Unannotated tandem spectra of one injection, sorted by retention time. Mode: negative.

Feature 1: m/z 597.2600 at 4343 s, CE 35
| mass | I |
| :-: | :-: |
| 281.244 | 3 |
| 295.043 | 4 |
| 301.267 | 5 |
| 312.169 | 46 |
| 416.361 | 2 |
| 420.269 | 100 |
| 421.193 | 4 |
| 434.305 | 27 |
| 444.414 | 3 |
| 445.246 | 4 |
| 470.180 | 2 |
| 491.312 | 3 |
| 509.395 | 3 |
| 512.346 | 8 |
| 525.114 | 3 |
| 535.408 | 2 |
| 536.378 | 3 |
| 552.229 | 7 |
| 553.405 | 44 |
| 554.433 | 3 |
| 579.279 | 3 |
| 582.212 | 2 |

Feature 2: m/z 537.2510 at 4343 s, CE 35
| mass | I |
| :-: | :-: |
| 493.339 | 100 |
| 501.224 | 2 |

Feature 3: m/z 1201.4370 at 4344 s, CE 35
| mass | I |
| :-: | :-: |
| 472.338 | 3 |
| 494.175 | 2 |
| 529.420 | 5 |
| 532.478 | 4 |
| 539.396 | 2 |
| 557.191 | 2 |
| 575.328 | 7 |
| 576.064 | 3 |
| 581.089 | 4 |
| 601.385 | 4 |
| 602.475 | 4 |
| 619.301 | 100 |
| 620.348 | 34 |
| 1158.444 | 4 |

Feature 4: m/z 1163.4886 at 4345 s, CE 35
| mass | I |
| :-: | :-: |
| 463.253 | 10 |
| 465.468 | 10 |
| 529.603 | 9 |
| 580.441 | 35 |
| 581.336 | 100 |
| 637.601 | 8 |
| 888.540 | 5 |
| 947.480 | 13 |
| 1118.641 | 79 |
| 1130.441 | 34 |
| 1145.471 | 16 |

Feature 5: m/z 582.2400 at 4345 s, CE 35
| mass | I |
| :-: | :-: |
| 493.371 | 23 |
| 494.350 | 11 |
| 537.322 | 100 |
| 538.320 | 36 |

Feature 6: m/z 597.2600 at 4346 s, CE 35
| mass | I |
| :-: | :-: |
| 279.110 | 3 |
| 280.069 | 2 |
| 281.228 | 6 |
| 295.190 | 6 |
| 297.232 | 3 |
| 301.125 | 2 |
| 312.253 | 62 |
| 419.343 | 2 |
| 420.351 | 100 |
| 421.274 | 7 |
| 434.252 | 34 |
| 444.372 | 2 |
| 473.327 | 2 |
| 491.373 | 5 |
| 512.179 | 12 |
| 535.298 | 6 |
| 536.489 | 6 |
| 551.024 | 2 |
| 552.429 | 5 |
| 553.382 | 34 |
| 579.062 | 5 |
| 582.322 | 3 |

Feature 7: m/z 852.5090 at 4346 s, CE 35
| mass | I |
| :-: | :-: |
| 669.354 | 3 |
| 701.553 | 6 |
| 713.633 | 7 |
| 781.250 | 3 |
| 792.670 | 13 |
| 793.496 | 100 |
| 816.274 | 2 |

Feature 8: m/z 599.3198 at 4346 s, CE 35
| mass | I |
| :-: | :-: |
| 223.180 | 4 |
| 241.118 | 33 |
| 242.056 | 13 |
| 284.287 | 100 |
| 285.343 | 16 |
| 315.185 | 45 |
| 316.132 | 14 |
| 317.181 | 3 |
| 419.327 | 19 |
| 420.314 | 58 |
| 421.343 | 4 |
| 485.385 | 2 |
| 507.510 | 2 |
| 555.461 | 6 |
| 582.394 | 3 |

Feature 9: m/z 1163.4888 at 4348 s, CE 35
| mass | I |
| :-: | :-: |
| 378.987 | 10 |
| 493.423 | 28 |
| 537.338 | 85 |
| 581.146 | 100 |
| 924.216 | 38 |
| 941.357 | 41 |
| 1066.150 | 14 |
| 1069.366 | 21 |
| 1072.883 | 18 |
| 1112.180 | 47 |
| 1119.191 | 34 |

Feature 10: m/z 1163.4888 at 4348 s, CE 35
| mass | I |
| :-: | :-: |
| 449.290 | 5 |
| 477.264 | 3 |
| 493.387 | 16 |
| 537.266 | 10 |
| 581.342 | 100 |

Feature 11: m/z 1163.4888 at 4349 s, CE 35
| mass | I |
| :-: | :-: |
| 437.198 | 9 |
| 463.264 | 5 |
| 464.082 | 6 |
| 477.174 | 7 |
| 493.439 | 18 |
| 494.395 | 25 |
| 537.234 | 11 |
| 538.247 | 29 |
| 581.256 | 79 |
| 582.379 | 100 |
| 669.389 | 5 |
| 943.209 | 4 |
| 1035.311 | 2 |
| 1107.443 | 3 |
| 1121.074 | 8 |
| 1133.448 | 2 |
| 1147.731 | 3 |
| 1148.790 | 5 |

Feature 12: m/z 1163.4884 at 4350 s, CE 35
| mass | I |
| :-: | :-: |
| 581.483 | 15 |
| 775.561 | 37 |
| 1067.559 | 10 |
| 1104.998 | 100 |
| 1159.035 | 10 |

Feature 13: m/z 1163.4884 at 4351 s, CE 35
| mass | I |
| :-: | :-: |
| 416.478 | 10 |
| 448.369 | 6 |
| 463.460 | 6 |
| 493.364 | 14 |
| 537.564 | 26 |
| 581.141 | 100 |
| 581.843 | 2 |
| 589.287 | 3 |
| 979.263 | 9 |
| 1117.503 | 12 |
| 1120.884 | 5 |
| 1121.712 | 8 |

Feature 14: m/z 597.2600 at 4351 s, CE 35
| mass | I |
| :-: | :-: |
| 281.120 | 10 |
| 295.241 | 8 |
| 301.189 | 3 |
| 312.206 | 65 |
| 335.377 | 2 |
| 402.431 | 2 |
| 404.228 | 2 |
| 420.288 | 100 |
| 421.397 | 4 |
| 434.339 | 31 |
| 435.438 | 2 |
| 444.212 | 2 |
| 473.444 | 2 |
| 491.352 | 5 |
| 512.248 | 12 |
| 535.275 | 2 |
| 536.354 | 6 |
| 552.271 | 4 |
| 553.310 | 43 |
| 579.315 | 5 |
| 582.327 | 3 |

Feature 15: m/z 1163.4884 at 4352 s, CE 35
| mass | I |
| :-: | :-: |
| 538.417 | 32 |
| 581.300 | 77 |
| 582.156 | 100 |
| 586.341 | 32 |
| 892.563 | 20 |
| 1026.404 | 4 |
| 1035.722 | 14 |
| 1120.520 | 15 |
| 1121.412 | 16 |
| 1128.554 | 18 |
| 1143.079 | 16 |
| 1146.786 | 18 |
| 1150.990 | 11 |

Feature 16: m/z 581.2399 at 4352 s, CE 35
| mass | I |
| :-: | :-: |
| 494.314 | 25 |
| 495.328 | 7 |
| 538.242 | 100 |
| 539.320 | 20 |

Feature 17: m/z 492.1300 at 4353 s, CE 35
| mass | I |
| :-: | :-: |
| 448.395 | 2 |
| 454.221 | 45 |
| 455.244 | 20 |
| 456.217 | 100 |

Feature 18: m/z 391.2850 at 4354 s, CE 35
| mass | I |
| :-: | :-: |
| 289.188 | 3 |
| 290.278 | 2 |
| 306.950 | 4 |
| 329.270 | 5 |
| 332.107 | 3 |
| 337.162 | 2 |
| 345.172 | 4 |
| 347.283 | 3 |
| 353.980 | 3 |
| 355.203 | 14 |
| 356.071 | 7 |
| 373.285 | 100 |
| 375.071 | 4 |
| 376.185 | 6 |

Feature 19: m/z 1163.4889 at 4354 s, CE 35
| mass | I |
| :-: | :-: |
| 581.441 | 22 |
| 733.041 | 85 |
| 748.806 | 29 |
| 882.511 | 28 |
| 1119.602 | 100 |
| 1146.904 | 80 |

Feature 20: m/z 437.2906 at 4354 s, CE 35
| mass | I |
| :-: | :-: |
| 391.355 | 100 |

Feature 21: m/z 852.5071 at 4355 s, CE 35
| mass | I |
| :-: | :-: |
| 295.231 | 4 |
| 669.468 | 5 |
| 701.693 | 13 |
| 713.601 | 3 |
| 781.601 | 9 |
| 792.483 | 20 |
| 793.550 | 100 |
| 805.966 | 3 |

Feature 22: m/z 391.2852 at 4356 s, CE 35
| mass | I |
| :-: | :-: |
| 288.875 | 2 |
| 308.336 | 3 |
| 319.082 | 3 |
| 329.381 | 17 |
| 330.283 | 2 |
| 345.028 | 6 |
| 353.191 | 2 |
| 355.396 | 14 |
| 356.111 | 10 |
| 357.239 | 5 |
| 361.309 | 3 |
| 363.305 | 3 |
| 364.171 | 2 |
| 373.368 | 100 |
| 374.720 | 4 |
| 376.235 | 15 |
| 377.291 | 3 |
| 391.281 | 4 |

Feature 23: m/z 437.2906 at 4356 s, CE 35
| mass | I |
| :-: | :-: |
| 152.869 | 2 |
| 391.353 | 100 |

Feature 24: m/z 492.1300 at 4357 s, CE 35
| mass | I |
| :-: | :-: |
| 454.180 | 44 |
| 455.412 | 15 |
| 456.232 | 100 |
| 457.254 | 3 |

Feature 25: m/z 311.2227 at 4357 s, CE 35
| mass | I |
| :-: | :-: |
| 183.006 | 3 |
| 223.179 | 80 |
| 231.277 | 3 |
| 235.265 | 26 |
| 237.082 | 3 |
| 251.054 | 2 |
| 253.152 | 14 |
| 267.255 | 5 |
| 275.220 | 38 |
| 291.209 | 5 |
| 293.292 | 100 |
| 296.152 | 5 |

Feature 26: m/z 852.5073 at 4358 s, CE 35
| mass | I |
| :-: | :-: |
| 701.435 | 6 |
| 713.577 | 3 |
| 781.582 | 4 |
| 792.789 | 30 |
| 793.516 | 100 |

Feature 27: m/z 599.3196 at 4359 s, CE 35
| mass | I |
| :-: | :-: |
| 222.999 | 9 |
| 241.081 | 87 |
| 312.296 | 3 |
| 315.071 | 83 |
| 333.089 | 5 |
| 419.272 | 100 |
| 420.273 | 5 |
| 421.208 | 11 |
| 434.200 | 2 |
| 435.467 | 2 |
| 437.322 | 3 |
| 445.440 | 2 |
| 554.320 | 4 |
| 555.346 | 3 |
| 563.107 | 3 |

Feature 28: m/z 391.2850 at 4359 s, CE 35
| mass | I |
| :-: | :-: |
| 266.133 | 3 |
| 299.373 | 10 |
| 313.005 | 5 |
| 319.156 | 2 |
| 331.769 | 2 |
| 335.374 | 2 |
| 348.196 | 3 |
| 349.037 | 8 |
| 355.178 | 24 |
| 356.223 | 6 |
| 371.232 | 2 |
| 373.375 | 100 |
| 376.123 | 19 |
| 377.010 | 12 |

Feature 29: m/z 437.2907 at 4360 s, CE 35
| mass | I |
| :-: | :-: |
| 391.372 | 100 |

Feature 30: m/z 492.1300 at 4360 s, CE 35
| mass | I |
| :-: | :-: |
| 454.223 | 47 |
| 455.236 | 16 |
| 456.240 | 100 |

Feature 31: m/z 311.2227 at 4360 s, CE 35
| mass | I |
| :-: | :-: |
| 223.177 | 67 |
| 231.235 | 4 |
| 235.243 | 24 |
| 253.223 | 8 |
| 275.304 | 36 |
| 291.333 | 6 |
| 293.252 | 100 |
| 295.342 | 2 |

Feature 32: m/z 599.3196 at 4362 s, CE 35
| mass | I |
| :-: | :-: |
| 223.067 | 2 |
| 241.116 | 31 |
| 283.308 | 100 |
| 313.278 | 2 |
| 315.129 | 30 |
| 419.297 | 37 |
| 554.413 | 2 |

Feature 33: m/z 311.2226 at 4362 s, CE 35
| mass | I |
| :-: | :-: |
| 183.029 | 4 |
| 223.160 | 56 |
| 231.139 | 2 |
| 235.175 | 22 |
| 249.305 | 3 |
| 251.244 | 3 |
| 253.277 | 13 |
| 265.281 | 3 |
| 267.248 | 2 |
| 275.243 | 29 |
| 291.224 | 5 |
| 293.293 | 100 |
| 296.099 | 2 |

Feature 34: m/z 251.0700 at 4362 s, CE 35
| mass | I |
| :-: | :-: |
| 110.908 | 5 |
| 146.055 | 4 |
| 160.153 | 12 |
| 160.834 | 5 |
| 162.967 | 4 |
| 167.030 | 5 |
| 184.960 | 6 |
| 189.109 | 13 |
| 194.047 | 9 |
| 195.161 | 13 |
| 207.103 | 46 |
| 208.124 | 41 |
| 209.158 | 25 |
| 214.851 | 60 |
| 216.005 | 4 |
| 220.966 | 6 |
| 222.119 | 22 |
| 223.078 | 100 |
| 224.169 | 15 |
| 233.104 | 15 |
| 234.883 | 12 |
| 236.079 | 25 |

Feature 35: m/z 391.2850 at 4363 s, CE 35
| mass | I |
| :-: | :-: |
| 154.139 | 18 |
| 241.133 | 6 |
| 261.971 | 6 |
| 287.239 | 8 |
| 289.923 | 7 |
| 318.934 | 7 |
| 320.068 | 7 |
| 330.351 | 36 |
| 334.316 | 5 |
| 348.306 | 35 |
| 349.190 | 19 |
| 350.250 | 6 |
| 355.353 | 6 |
| 356.096 | 58 |
| 357.215 | 12 |
| 363.329 | 8 |
| 364.124 | 7 |
| 373.376 | 29 |
| 374.412 | 100 |
| 376.320 | 7 |
| 377.389 | 17 |
| 378.201 | 19 |

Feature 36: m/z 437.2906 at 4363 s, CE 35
| mass | I |
| :-: | :-: |
| 391.421 | 31 |
| 392.379 | 100 |
| 394.421 | 2 |
| 402.288 | 2 |

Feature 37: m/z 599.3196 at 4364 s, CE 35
| mass | I |
| :-: | :-: |
| 223.014 | 5 |
| 241.123 | 69 |
| 315.148 | 88 |
| 333.109 | 3 |
| 418.817 | 7 |
| 419.450 | 100 |
| 552.788 | 2 |
| 554.468 | 8 |
| 563.215 | 3 |
| 580.243 | 2 |

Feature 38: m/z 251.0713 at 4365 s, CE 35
| mass | I |
| :-: | :-: |
| 117.099 | 10 |
| 126.993 | 15 |
| 146.001 | 3 |
| 153.016 | 8 |
| 168.790 | 3 |
| 181.060 | 5 |
| 194.062 | 6 |
| 195.108 | 23 |
| 204.790 | 4 |
| 206.030 | 14 |
| 207.183 | 100 |
| 208.093 | 77 |
| 209.088 | 54 |
| 214.962 | 72 |
| 222.199 | 97 |
| 223.078 | 41 |
| 224.081 | 26 |
| 233.144 | 14 |
| 235.018 | 10 |

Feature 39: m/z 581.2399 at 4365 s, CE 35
| mass | I |
| :-: | :-: |
| 493.409 | 31 |
| 537.264 | 100 |

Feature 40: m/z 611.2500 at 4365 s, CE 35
| mass | I |
| :-: | :-: |
| 279.247 | 2 |
| 287.342 | 6 |
| 331.228 | 7 |
| 343.184 | 2 |
| 371.314 | 3 |
| 386.326 | 5 |
| 432.258 | 5 |
| 505.345 | 39 |
| 523.571 | 7 |
| 549.289 | 30 |
| 567.260 | 100 |
| 593.219 | 7 |

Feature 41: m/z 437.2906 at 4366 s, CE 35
| mass | I |
| :-: | :-: |
| 391.477 | 23 |
| 392.387 | 100 |
| 401.221 | 2 |
| 402.109 | 8 |
| 403.140 | 3 |
| 420.655 | 2 |
| 424.167 | 3 |

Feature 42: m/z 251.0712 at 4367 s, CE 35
| mass | I |
| :-: | :-: |
| 117.049 | 7 |
| 123.004 | 7 |
| 148.980 | 22 |
| 165.117 | 4 |
| 180.099 | 14 |
| 180.946 | 6 |
| 206.093 | 12 |
| 207.137 | 100 |
| 208.106 | 25 |
| 209.174 | 34 |
| 213.156 | 4 |
| 214.864 | 47 |
| 220.162 | 4 |
| 222.070 | 50 |
| 223.205 | 46 |
| 224.110 | 13 |
| 232.838 | 21 |

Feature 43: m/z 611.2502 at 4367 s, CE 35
| mass | I |
| :-: | :-: |
| 267.191 | 2 |
| 287.178 | 4 |
| 331.250 | 6 |
| 371.242 | 3 |
| 386.289 | 4 |
| 402.282 | 2 |
| 432.250 | 3 |
| 476.194 | 4 |
| 505.363 | 36 |
| 523.332 | 5 |
| 549.385 | 24 |
| 567.266 | 100 |
| 593.247 | 5 |

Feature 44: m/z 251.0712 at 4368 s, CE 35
| mass | I |
| :-: | :-: |
| 105.052 | 4 |
| 146.103 | 8 |
| 148.995 | 12 |
| 164.981 | 4 |
| 179.145 | 27 |
| 180.030 | 11 |
| 181.102 | 5 |
| 193.094 | 5 |
| 195.153 | 9 |
| 196.122 | 4 |
| 206.173 | 14 |
| 207.086 | 95 |
| 208.118 | 68 |
| 209.171 | 38 |
| 210.199 | 7 |
| 215.167 | 4 |
| 222.110 | 47 |
| 223.157 | 100 |
| 224.114 | 31 |
| 225.161 | 4 |
| 233.296 | 5 |
| 237.132 | 4 |

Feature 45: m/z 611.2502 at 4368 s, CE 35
| mass | I |
| :-: | :-: |
| 267.225 | 5 |
| 279.254 | 2 |
| 287.331 | 6 |
| 331.179 | 10 |
| 332.076 | 2 |
| 343.246 | 2 |
| 386.365 | 3 |
| 505.331 | 36 |
| 506.391 | 18 |
| 508.224 | 3 |
| 523.417 | 6 |
| 524.394 | 2 |
| 549.280 | 19 |
| 550.344 | 14 |
| 567.232 | 100 |
| 568.369 | 44 |
| 593.188 | 7 |
| 594.143 | 6 |

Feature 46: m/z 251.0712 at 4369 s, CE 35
| mass | I |
| :-: | :-: |
| 117.029 | 11 |
| 124.991 | 4 |
| 147.864 | 5 |
| 149.107 | 6 |
| 157.111 | 3 |
| 160.032 | 6 |
| 168.972 | 12 |
| 179.897 | 16 |
| 181.058 | 8 |
| 181.868 | 4 |
| 194.097 | 3 |
| 195.120 | 6 |
| 207.063 | 76 |
| 208.076 | 48 |
| 209.151 | 42 |
| 210.141 | 12 |
| 221.248 | 12 |
| 222.190 | 23 |
| 223.101 | 100 |
| 224.179 | 34 |
| 233.235 | 10 |
| 236.045 | 3 |

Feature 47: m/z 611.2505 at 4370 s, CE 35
| mass | I |
| :-: | :-: |
| 267.169 | 4 |
| 279.175 | 3 |
| 287.258 | 5 |
| 331.136 | 7 |
| 343.126 | 2 |
| 371.311 | 3 |
| 386.401 | 4 |
| 430.154 | 3 |
| 450.428 | 2 |
| 505.286 | 43 |
| 523.433 | 6 |
| 549.336 | 28 |
| 567.314 | 100 |
| 593.172 | 8 |

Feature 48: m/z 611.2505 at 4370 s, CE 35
| mass | I |
| :-: | :-: |
| 279.220 | 3 |
| 287.156 | 9 |
| 331.259 | 8 |
| 332.278 | 3 |
| 359.180 | 2 |
| 371.111 | 2 |
| 386.281 | 4 |
| 430.200 | 2 |
| 432.093 | 4 |
| 476.272 | 2 |
| 505.320 | 30 |
| 506.394 | 16 |
| 523.370 | 6 |
| 524.290 | 2 |
| 549.281 | 24 |
| 550.307 | 13 |
| 567.271 | 100 |
| 568.356 | 47 |
| 593.233 | 8 |
| 594.321 | 3 |

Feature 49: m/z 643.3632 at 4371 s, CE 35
| mass | I |
| :-: | :-: |
| 193.030 | 3 |
| 243.034 | 4 |
| 251.063 | 100 |
| 303.186 | 6 |
| 390.209 | 7 |
| 392.032 | 4 |
| 448.269 | 4 |
| 464.035 | 4 |
| 477.508 | 4 |
| 486.503 | 3 |
| 491.188 | 7 |
| 560.257 | 5 |
| 567.184 | 11 |
| 581.375 | 8 |
| 589.369 | 3 |
| 597.236 | 3 |
| 599.320 | 23 |
| 601.237 | 4 |
| 607.323 | 9 |
| 611.300 | 14 |
| 625.108 | 13 |
| 629.348 | 3 |

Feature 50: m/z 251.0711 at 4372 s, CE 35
| mass | I |
| :-: | :-: |
| 105.118 | 3 |
| 148.998 | 7 |
| 149.860 | 4 |
| 179.069 | 10 |
| 181.187 | 10 |
| 183.048 | 5 |
| 206.025 | 5 |
| 207.116 | 80 |
| 208.087 | 100 |
| 209.222 | 54 |
| 210.001 | 4 |
| 222.209 | 38 |
| 223.136 | 89 |
| 224.088 | 30 |
| 232.978 | 9 |
| 237.122 | 4 |
| 249.058 | 10 |

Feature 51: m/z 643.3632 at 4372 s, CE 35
| mass | I |
| :-: | :-: |
| 193.048 | 6 |
| 222.131 | 3 |
| 251.240 | 100 |
| 269.006 | 3 |
| 377.165 | 3 |
| 391.016 | 3 |
| 441.310 | 2 |
| 447.182 | 4 |
| 464.337 | 3 |
| 483.485 | 3 |
| 551.206 | 2 |
| 555.315 | 8 |
| 567.172 | 2 |
| 583.358 | 5 |
| 596.692 | 3 |
| 599.343 | 7 |
| 607.058 | 2 |
| 613.314 | 3 |
| 625.448 | 14 |
| 626.386 | 4 |

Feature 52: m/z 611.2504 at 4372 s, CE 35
| mass | I |
| :-: | :-: |
| 243.253 | 2 |
| 287.228 | 6 |
| 288.362 | 2 |
| 331.250 | 9 |
| 343.198 | 3 |
| 359.165 | 4 |
| 371.229 | 4 |
| 386.272 | 4 |
| 505.388 | 32 |
| 506.435 | 16 |
| 523.328 | 5 |
| 524.442 | 2 |
| 549.330 | 26 |
| 550.339 | 9 |
| 567.266 | 100 |
| 568.375 | 46 |
| 593.110 | 8 |
| 594.245 | 3 |

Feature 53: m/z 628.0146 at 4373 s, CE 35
| mass | I |
| :-: | :-: |
| 376.985 | 100 |
| 583.123 | 4 |
| 584.156 | 4 |

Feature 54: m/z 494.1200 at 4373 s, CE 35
| mass | I |
| :-: | :-: |
| 327.376 | 2 |
| 449.529 | 3 |
| 455.310 | 11 |
| 456.273 | 100 |
| 457.183 | 38 |
| 458.234 | 77 |
| 476.138 | 13 |
| 478.317 | 5 |
| 479.293 | 4 |

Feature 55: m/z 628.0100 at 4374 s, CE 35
| mass | I |
| :-: | :-: |
| 377.006 | 100 |

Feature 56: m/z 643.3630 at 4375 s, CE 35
| mass | I |
| :-: | :-: |
| 207.017 | 6 |
| 251.092 | 100 |
| 252.318 | 4 |
| 391.135 | 3 |
| 501.651 | 2 |
| 549.886 | 2 |
| 598.933 | 12 |
| 599.739 | 6 |
| 600.404 | 4 |
| 607.237 | 8 |
| 608.320 | 5 |
| 625.035 | 10 |
| 625.662 | 2 |
| 633.781 | 5 |

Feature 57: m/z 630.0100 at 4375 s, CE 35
| mass | I |
| :-: | :-: |
| 376.987 | 25 |
| 378.078 | 33 |
| 379.012 | 100 |

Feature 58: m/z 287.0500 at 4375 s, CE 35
| mass | I |
| :-: | :-: |
| 251.155 | 100 |
| 269.172 | 11 |

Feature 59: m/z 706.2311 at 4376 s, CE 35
| mass | I |
| :-: | :-: |
| 439.094 | 3 |
| 454.161 | 100 |
| 455.195 | 24 |
| 593.106 | 2 |
| 661.684 | 2 |
| 669.726 | 3 |
| 670.337 | 33 |
| 690.363 | 2 |

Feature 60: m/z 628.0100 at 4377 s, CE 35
| mass | I |
| :-: | :-: |
| 376.967 | 100 |

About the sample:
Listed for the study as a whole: food metagenome, blank sample
Mass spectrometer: LTQ-FT (Thermo Fisher Scientific)
Sample: food: Pork sausage Vienna; organism: food metagenome
Dataset: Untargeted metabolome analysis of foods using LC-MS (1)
